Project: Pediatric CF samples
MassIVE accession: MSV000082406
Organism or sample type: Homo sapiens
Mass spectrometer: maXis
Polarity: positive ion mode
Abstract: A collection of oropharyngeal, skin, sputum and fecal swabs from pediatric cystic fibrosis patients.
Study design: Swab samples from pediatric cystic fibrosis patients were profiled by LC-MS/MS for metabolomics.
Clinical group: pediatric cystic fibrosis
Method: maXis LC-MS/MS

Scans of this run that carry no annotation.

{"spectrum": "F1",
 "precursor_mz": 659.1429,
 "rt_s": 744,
 "peakList": {"117.090": 31,"175.134": 65,"233.170": 32,"291.216": 31,"309.276": 65,"310.282": 22,"311.294": 100,"505.340": 50,"656.505": 22,"657.507": 66}}

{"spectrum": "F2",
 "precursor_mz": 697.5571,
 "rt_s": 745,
 "peakList": {"176.114": 4,"255.234": 7,"283.261": 5,"387.247": 7,"406.374": 5,"694.605": 5,"695.435": 4,"695.527": 10,"695.571": 32,"697.562": 100}}

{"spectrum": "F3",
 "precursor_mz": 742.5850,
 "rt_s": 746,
 "peakList": {"184.071": 14,"226.947": 29,"283.258": 15,"284.266": 27,"307.264": 46,"427.282": 15,"676.573": 14,"739.614": 53,"740.608": 53,"742.587": 100}}

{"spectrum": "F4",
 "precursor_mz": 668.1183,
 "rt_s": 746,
 "peakList": {"175.132": 47,"186.125": 32,"233.171": 35,"389.249": 52,"438.286": 35,"447.288": 79,"505.331": 54,"621.416": 44,"665.564": 44,"668.120": 100}}

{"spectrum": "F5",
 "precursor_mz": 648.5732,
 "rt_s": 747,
 "peakList": {"255.230": 37,"283.260": 7,"297.274": 3,"311.291": 3,"337.103": 100,"338.108": 10}}

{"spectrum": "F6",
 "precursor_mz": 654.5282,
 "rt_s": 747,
 "peakList": {"283.265": 7,"337.102": 100,"338.105": 44,"339.106": 7,"343.222": 10,"373.232": 5,"505.330": 4,"651.548": 18,"652.555": 16,"654.537": 28}}

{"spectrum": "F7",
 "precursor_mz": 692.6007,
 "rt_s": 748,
 "peakList": {"255.231": 100,"256.237": 20,"257.239": 5,"283.260": 11,"284.272": 5,"667.429": 5,"667.778": 6,"668.118": 5,"689.523": 7,"690.560": 5}}

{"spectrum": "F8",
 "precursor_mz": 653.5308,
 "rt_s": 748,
 "peakList": {"283.259": 6,"337.102": 100,"338.107": 17,"339.111": 3,"343.227": 2,"369.241": 4,"651.553": 13,"653.529": 29}}

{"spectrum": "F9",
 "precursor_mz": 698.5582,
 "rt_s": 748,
 "peakList": {"162.995": 16,"307.263": 13,"309.275": 17,"311.290": 14,"387.246": 20,"560.492": 22,"695.513": 24,"695.579": 55,"696.577": 41,"698.558": 100}}

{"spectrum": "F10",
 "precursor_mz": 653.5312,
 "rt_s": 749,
 "peakList": {"255.230": 2,"256.237": 2,"327.230": 3,"337.106": 100,"338.108": 19,"339.111": 3,"369.242": 4,"371.257": 4,"651.561": 15,"653.531": 34}}

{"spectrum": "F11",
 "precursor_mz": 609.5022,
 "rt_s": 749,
 "peakList": {"183.100": 18,"200.949": 15,"255.224": 12,"283.260": 17,"299.156": 13,"327.240": 13,"337.102": 37,"607.474": 12,"607.524": 52,"609.505": 100}}

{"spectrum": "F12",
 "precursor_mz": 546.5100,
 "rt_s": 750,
 "peakList": {"97.098": 4,"121.100": 7,"124.091": 4,"133.099": 4,"184.887": 6,"227.197": 9,"235.108": 4,"283.262": 100,"284.264": 30,"337.101": 8}}

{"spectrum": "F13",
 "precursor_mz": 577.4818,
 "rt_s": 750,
 "peakList": {"207.153": 10,"235.128": 10,"236.130": 9,"241.217": 10,"282.310": 10,"337.103": 29,"365.132": 29,"575.421": 11,"575.495": 49,"577.478": 100}}

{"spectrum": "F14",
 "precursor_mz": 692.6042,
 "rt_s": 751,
 "peakList": {"255.231": 100,"256.233": 23,"283.262": 47,"297.280": 9,"377.221": 6,"667.452": 5,"667.790": 9,"668.122": 5,"668.449": 10,"692.602": 6}}

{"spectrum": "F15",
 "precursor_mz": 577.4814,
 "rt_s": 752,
 "peakList": {"95.084": 11,"235.132": 18,"236.137": 8,"261.053": 8,"337.109": 11,"365.125": 9,"575.365": 17,"575.405": 20,"575.501": 30,"577.475": 100}}

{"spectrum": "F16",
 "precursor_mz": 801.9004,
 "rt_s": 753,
 "peakList": {"117.090": 95,"175.132": 100,"215.147": 44,"233.172": 43,"244.158": 30,"389.249": 43,"447.293": 57,"737.490": 28,"795.550": 43,"799.609": 46}}

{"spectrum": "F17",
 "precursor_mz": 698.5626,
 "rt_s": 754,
 "peakList": {"283.260": 38,"307.268": 9,"308.266": 11,"337.107": 13,"387.212": 10,"387.247": 14,"695.577": 50,"696.516": 19,"696.586": 28,"698.562": 100}}

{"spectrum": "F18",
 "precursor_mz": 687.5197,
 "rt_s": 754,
 "peakList": {"283.268": 14,"284.266": 7,"297.280": 13,"339.325": 9,"351.216": 8,"375.218": 7,"617.510": 20,"685.435": 100,"685.526": 11,"687.511": 17}}

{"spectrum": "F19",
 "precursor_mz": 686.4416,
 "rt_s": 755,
 "peakList": {"123.083": 11,"282.281": 14,"283.261": 16,"297.286": 12,"384.309": 10,"403.246": 10,"467.815": 9,"471.376": 10,"617.511": 22,"686.435": 100}}

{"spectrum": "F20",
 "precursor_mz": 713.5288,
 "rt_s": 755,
 "peakList": {"256.221": 12,"401.232": 100,"402.231": 50,"643.525": 78,"644.532": 23,"709.554": 17,"711.150": 26,"711.572": 18,"711.630": 12,"713.532": 73}}

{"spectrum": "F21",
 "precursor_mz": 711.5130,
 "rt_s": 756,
 "peakList": {"365.134": 80,"366.140": 55,"401.230": 86,"495.267": 30,"551.325": 43,"607.393": 44,"643.526": 100,"644.526": 27,"663.462": 34,"664.461": 28}}

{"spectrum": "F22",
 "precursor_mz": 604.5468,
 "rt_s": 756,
 "peakList": {"135.119": 8,"149.137": 8,"255.232": 100,"256.235": 15,"262.150": 9,"283.261": 45,"311.294": 7,"319.231": 7,"320.226": 7,"545.693": 7}}

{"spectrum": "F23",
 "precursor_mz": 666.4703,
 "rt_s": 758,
 "peakList": {"117.090": 69,"389.252": 56,"447.292": 47,"505.330": 62,"551.327": 43,"563.370": 59,"607.387": 100,"608.393": 47,"621.414": 63,"663.448": 60}}

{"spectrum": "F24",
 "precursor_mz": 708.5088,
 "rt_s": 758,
 "peakList": {"365.135": 100,"366.137": 21,"495.262": 21,"551.331": 51,"552.330": 16,"607.387": 45,"608.396": 22,"643.525": 17,"663.454": 46,"664.452": 22}}

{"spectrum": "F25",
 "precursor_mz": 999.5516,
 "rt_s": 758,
 "peakList": {"337.103": 100,"338.106": 18,"339.113": 3,"685.430": 13,"686.468": 2}}

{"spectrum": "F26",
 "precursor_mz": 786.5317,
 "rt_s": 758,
 "peakList": {"123.090": 6,"124.087": 100,"125.088": 4,"125.100": 5,"307.268": 14,"437.307": 4,"445.218": 6,"445.247": 6,"671.532": 5,"784.577": 10}}

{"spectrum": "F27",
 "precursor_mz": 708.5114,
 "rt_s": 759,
 "peakList": {"365.134": 91,"495.266": 51,"496.268": 17,"551.327": 93,"552.328": 29,"607.392": 100,"608.396": 26,"643.524": 30,"663.453": 86,"664.455": 42}}

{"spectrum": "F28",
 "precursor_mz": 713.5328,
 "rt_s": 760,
 "peakList": {"309.276": 15,"401.229": 30,"496.275": 22,"608.385": 15,"609.388": 20,"643.525": 100,"644.523": 38,"710.806": 17,"711.538": 19,"713.529": 53}}

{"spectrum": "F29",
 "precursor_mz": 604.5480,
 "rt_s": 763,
 "peakList": {"235.128": 9,"255.230": 100,"256.231": 20,"257.236": 8,"261.104": 7,"283.262": 36,"297.280": 13,"309.282": 8,"365.132": 10,"409.270": 8}}

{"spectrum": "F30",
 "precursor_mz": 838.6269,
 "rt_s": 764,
 "peakList": {"117.092": 31,"175.130": 17,"226.949": 16,"233.174": 16,"311.296": 19,"430.907": 20,"834.691": 16,"835.617": 24,"836.712": 48,"838.635": 100}}

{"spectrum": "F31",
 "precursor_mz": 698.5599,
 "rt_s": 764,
 "peakList": {"221.145": 9,"283.264": 27,"307.260": 48,"321.245": 11,"385.231": 18,"395.384": 9,"695.519": 13,"695.575": 35,"696.539": 19,"698.559": 100}}

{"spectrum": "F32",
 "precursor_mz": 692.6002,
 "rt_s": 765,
 "peakList": {"109.100": 7,"183.212": 6,"255.231": 100,"256.234": 14,"283.267": 8,"284.267": 6,"297.279": 11,"309.272": 6,"667.787": 6,"689.565": 11}}

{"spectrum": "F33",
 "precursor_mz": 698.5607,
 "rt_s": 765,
 "peakList": {"121.103": 15,"127.113": 20,"251.158": 15,"307.261": 65,"385.237": 24,"397.267": 15,"695.552": 24,"695.593": 23,"696.581": 41,"698.558": 100}}

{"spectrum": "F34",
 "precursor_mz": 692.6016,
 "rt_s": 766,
 "peakList": {"207.135": 6,"255.231": 100,"256.234": 10,"283.261": 35,"284.262": 10,"297.277": 19,"309.274": 7,"679.466": 7,"690.558": 11,"692.603": 14}}

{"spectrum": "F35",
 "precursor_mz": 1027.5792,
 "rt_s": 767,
 "peakList": {"122.070": 6,"227.164": 11,"283.265": 7,"284.277": 6,"290.174": 7,"329.099": 8,"365.136": 100,"366.141": 36,"685.500": 6,"841.931": 6}}

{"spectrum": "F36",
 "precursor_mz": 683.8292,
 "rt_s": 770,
 "peakList": {"117.089": 52,"175.132": 84,"233.173": 100,"365.133": 46,"366.139": 57,"447.291": 46,"505.331": 54,"663.452": 46,"664.457": 93,"679.464": 59}}

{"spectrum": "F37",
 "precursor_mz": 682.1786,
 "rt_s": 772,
 "peakList": {"175.131": 19,"337.103": 47,"338.110": 18,"365.135": 100,"366.137": 30,"389.253": 19,"447.293": 16,"607.389": 13,"663.452": 34,"664.458": 13}}

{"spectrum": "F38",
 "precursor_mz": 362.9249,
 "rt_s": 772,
 "peakList": {"77.034": 15,"90.976": 45,"105.032": 100,"158.963": 39,"163.073": 90,"164.078": 43,"165.080": 15,"179.103": 13,"228.952": 13,"361.228": 15}}

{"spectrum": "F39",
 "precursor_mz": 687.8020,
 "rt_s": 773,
 "peakList": {"115.075": 15,"233.175": 18,"389.249": 23,"438.288": 17,"447.293": 23,"505.336": 34,"621.417": 22,"679.464": 39,"685.433": 100,"687.811": 18}}

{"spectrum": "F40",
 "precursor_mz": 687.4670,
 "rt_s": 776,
 "peakList": {"117.091": 31,"175.133": 62,"233.173": 51,"389.249": 57,"447.289": 49,"505.327": 81,"621.418": 43,"679.458": 50,"685.433": 100,"687.462": 71}}

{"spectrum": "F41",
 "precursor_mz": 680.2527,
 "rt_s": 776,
 "peakList": {"117.090": 10,"175.132": 8,"337.104": 42,"365.134": 100,"366.137": 25,"389.244": 9,"447.292": 9,"505.335": 7,"551.322": 12,"563.369": 9}}

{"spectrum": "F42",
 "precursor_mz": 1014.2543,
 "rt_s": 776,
 "peakList": {"101.098": 45,"115.077": 43,"117.090": 90,"157.120": 90,"175.132": 84,"233.177": 63,"291.219": 64,"302.208": 74,"679.466": 58,"1014.249": 100}}

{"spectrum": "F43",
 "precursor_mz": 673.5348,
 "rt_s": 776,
 "peakList": {"117.090": 20,"147.120": 19,"158.962": 18,"233.173": 15,"281.247": 19,"361.233": 100,"362.235": 34,"387.252": 22,"671.513": 19,"673.532": 57}}

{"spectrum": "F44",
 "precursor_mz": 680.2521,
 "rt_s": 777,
 "peakList": {"175.132": 8,"337.103": 47,"338.105": 9,"365.133": 100,"366.136": 27,"389.252": 8,"495.265": 8,"505.337": 9,"551.328": 7,"563.377": 9}}

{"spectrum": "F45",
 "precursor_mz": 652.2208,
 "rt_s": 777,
 "peakList": {"255.229": 6,"256.236": 3,"337.102": 100,"338.105": 22,"339.110": 4,"649.503": 3,"649.574": 2}}

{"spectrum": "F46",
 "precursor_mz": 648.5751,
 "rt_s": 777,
 "peakList": {"253.101": 2,"255.231": 22,"283.263": 7,"297.276": 7,"309.278": 3,"337.102": 100,"338.103": 12}}

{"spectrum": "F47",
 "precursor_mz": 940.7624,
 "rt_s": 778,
 "peakList": {"113.148": 11,"168.151": 11,"191.139": 17,"213.160": 10,"283.262": 100,"284.265": 20,"545.427": 11,"551.407": 11,"553.427": 11,"940.770": 31}}

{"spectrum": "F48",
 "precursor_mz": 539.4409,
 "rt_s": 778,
 "peakList": {"91.057": 7,"149.017": 7,"164.921": 10,"227.141": 100,"228.145": 10,"257.042": 9,"281.294": 9,"282.275": 18,"365.128": 11,"539.447": 27}}

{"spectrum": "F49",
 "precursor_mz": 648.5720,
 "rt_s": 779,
 "peakList": {"255.228": 13,"283.265": 6,"297.279": 7,"311.300": 2,"337.102": 100,"338.105": 11}}

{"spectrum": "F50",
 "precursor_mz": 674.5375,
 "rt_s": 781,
 "peakList": {"309.275": 14,"337.099": 34,"361.231": 100,"362.234": 17,"365.132": 54,"447.305": 18,"505.333": 14,"563.384": 12,"621.414": 15,"671.523": 32}}

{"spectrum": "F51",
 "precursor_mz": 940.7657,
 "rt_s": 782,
 "peakList": {"121.098": 14,"149.131": 17,"177.115": 14,"221.129": 14,"277.229": 9,"283.261": 100,"284.269": 26,"414.387": 9,"938.727": 12,"940.768": 49}}

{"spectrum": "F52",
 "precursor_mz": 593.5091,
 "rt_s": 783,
 "peakList": {"139.110": 8,"149.131": 11,"177.134": 8,"206.126": 11,"283.259": 12,"284.259": 8,"310.307": 8,"578.599": 16,"591.504": 18,"593.506": 100}}

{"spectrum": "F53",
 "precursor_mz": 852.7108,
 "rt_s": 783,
 "peakList": {"226.949": 9,"283.262": 100,"284.260": 22,"309.286": 10,"355.069": 13,"539.444": 8,"566.437": 8,"849.676": 19,"850.695": 22,"852.705": 22}}

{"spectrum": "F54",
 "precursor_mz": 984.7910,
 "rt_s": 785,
 "peakList": {"115.081": 10,"177.113": 14,"226.947": 16,"227.960": 9,"283.261": 100,"284.265": 20,"326.220": 10,"749.598": 13,"981.738": 12,"984.784": 28}}

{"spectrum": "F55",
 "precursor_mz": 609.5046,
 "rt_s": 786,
 "peakList": {"158.967": 7,"200.950": 6,"226.948": 5,"267.155": 5,"307.257": 5,"309.275": 11,"329.241": 6,"607.492": 11,"607.530": 20,"609.503": 100}}

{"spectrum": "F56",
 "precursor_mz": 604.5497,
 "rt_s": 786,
 "peakList": {"255.230": 100,"256.231": 20,"261.109": 4,"283.263": 13,"284.276": 4,"291.192": 11,"297.275": 11,"311.295": 5,"365.132": 36,"366.143": 5}}

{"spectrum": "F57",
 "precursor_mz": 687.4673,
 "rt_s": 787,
 "peakList": {"186.122": 69,"233.175": 65,"380.244": 48,"389.252": 57,"447.289": 66,"505.335": 57,"563.375": 53,"621.418": 58,"679.459": 66,"687.464": 100}}

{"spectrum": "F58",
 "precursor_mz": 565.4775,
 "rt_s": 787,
 "peakList": {"153.090": 5,"226.949": 24,"227.951": 6,"262.253": 29,"280.262": 9,"283.849": 7,"365.128": 10,"563.361": 7,"563.500": 7,"565.474": 100}}

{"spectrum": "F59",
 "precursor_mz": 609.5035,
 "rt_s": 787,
 "peakList": {"109.101": 7,"147.114": 6,"200.950": 10,"257.237": 6,"275.256": 6,"310.302": 8,"341.206": 6,"607.480": 13,"607.526": 28,"609.504": 100}}

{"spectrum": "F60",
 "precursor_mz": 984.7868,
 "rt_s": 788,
 "peakList": {"133.089": 12,"158.964": 14,"183.210": 9,"226.952": 26,"283.263": 100,"284.267": 27,"309.276": 11,"493.019": 9,"980.744": 10,"984.785": 49}}

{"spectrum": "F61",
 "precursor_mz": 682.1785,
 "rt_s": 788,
 "peakList": {"117.090": 20,"175.133": 17,"233.174": 16,"337.103": 50,"365.135": 100,"366.137": 28,"389.252": 11,"447.294": 18,"563.375": 12,"679.456": 12}}

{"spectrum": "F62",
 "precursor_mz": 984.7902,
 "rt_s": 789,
 "peakList": {"177.104": 11,"205.189": 10,"209.163": 8,"226.951": 26,"257.990": 8,"283.264": 100,"317.273": 8,"981.705": 8,"982.729": 10,"984.797": 67}}

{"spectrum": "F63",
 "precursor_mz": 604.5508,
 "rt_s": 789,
 "peakList": {"193.201": 8,"226.959": 10,"229.193": 10,"255.198": 11,"255.231": 100,"256.235": 15,"257.232": 9,"283.258": 7,"311.302": 10,"365.132": 26}}

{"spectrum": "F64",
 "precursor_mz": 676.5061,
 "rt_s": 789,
 "peakList": {"337.103": 47,"338.102": 7,"365.134": 100,"366.140": 15,"536.499": 2,"673.539": 2,"674.537": 3}}

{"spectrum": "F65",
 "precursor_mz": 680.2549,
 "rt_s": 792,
 "peakList": {"117.090": 4,"233.177": 4,"337.104": 37,"338.104": 9,"365.133": 100,"366.139": 22,"367.140": 4,"447.290": 6,"538.516": 4,"563.382": 5}}

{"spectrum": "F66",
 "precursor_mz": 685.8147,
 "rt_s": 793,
 "peakList": {"117.090": 45,"157.121": 65,"175.131": 100,"233.173": 86,"389.250": 38,"447.285": 68,"505.333": 99,"563.376": 39,"621.424": 47,"679.462": 62}}

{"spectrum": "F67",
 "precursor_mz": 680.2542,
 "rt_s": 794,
 "peakList": {"101.097": 3,"216.923": 4,"233.174": 5,"337.104": 54,"338.109": 11,"365.134": 100,"366.139": 25,"447.289": 3,"505.331": 3,"621.412": 3}}

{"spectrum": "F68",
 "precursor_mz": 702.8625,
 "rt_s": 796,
 "peakList": {"158.962": 19,"184.073": 76,"226.950": 100,"294.936": 11,"337.273": 13,"339.293": 9,"340.294": 10,"362.922": 23,"365.136": 36,"430.914": 14}}

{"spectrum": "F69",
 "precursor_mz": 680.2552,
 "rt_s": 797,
 "peakList": {"117.091": 4,"243.096": 2,"337.105": 42,"338.107": 10,"365.134": 100,"366.139": 18,"367.142": 3}}

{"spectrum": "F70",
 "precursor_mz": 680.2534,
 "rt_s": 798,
 "peakList": {"337.103": 51,"338.107": 12,"339.110": 3,"365.135": 100,"366.136": 24,"367.137": 3}}

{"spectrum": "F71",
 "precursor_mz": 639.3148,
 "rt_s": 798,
 "peakList": {"288.915": 8,"325.198": 100,"326.204": 21,"337.103": 95,"339.288": 25,"340.319": 12,"430.908": 9,"431.691": 8,"437.187": 9,"495.435": 13}}

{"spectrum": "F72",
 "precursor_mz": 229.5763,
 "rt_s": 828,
 "peakList": {"105.034": 100,"109.100": 9,"113.965": 14,"136.922": 9,"145.972": 9,"149.059": 44,"197.013": 10,"212.894": 9,"212.977": 9,"215.023": 33}}

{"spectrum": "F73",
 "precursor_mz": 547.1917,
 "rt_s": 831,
 "peakList": {"129.056": 8,"133.976": 10,"233.078": 16,"314.887": 9,"337.102": 100,"338.101": 8,"352.913": 10,"402.434": 11,"489.725": 7,"491.673": 7}}

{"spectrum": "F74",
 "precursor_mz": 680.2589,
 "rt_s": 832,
 "peakList": {"233.082": 7,"283.886": 8,"337.105": 75,"338.098": 25,"365.055": 8,"365.134": 100,"366.139": 36,"505.835": 9,"526.164": 8,"570.305": 8}}

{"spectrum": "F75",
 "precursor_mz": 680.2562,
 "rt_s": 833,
 "peakList": {"173.061": 5,"337.105": 69,"338.111": 6,"339.112": 8,"365.135": 100,"366.141": 19,"367.140": 8,"378.071": 5,"493.838": 5,"560.727": 8}}

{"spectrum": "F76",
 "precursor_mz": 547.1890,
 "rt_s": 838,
 "peakList": {"214.923": 7,"310.852": 6,"337.104": 100,"338.109": 11,"353.000": 6,"370.838": 7,"470.044": 8,"484.953": 7,"498.799": 6,"545.346": 7}}
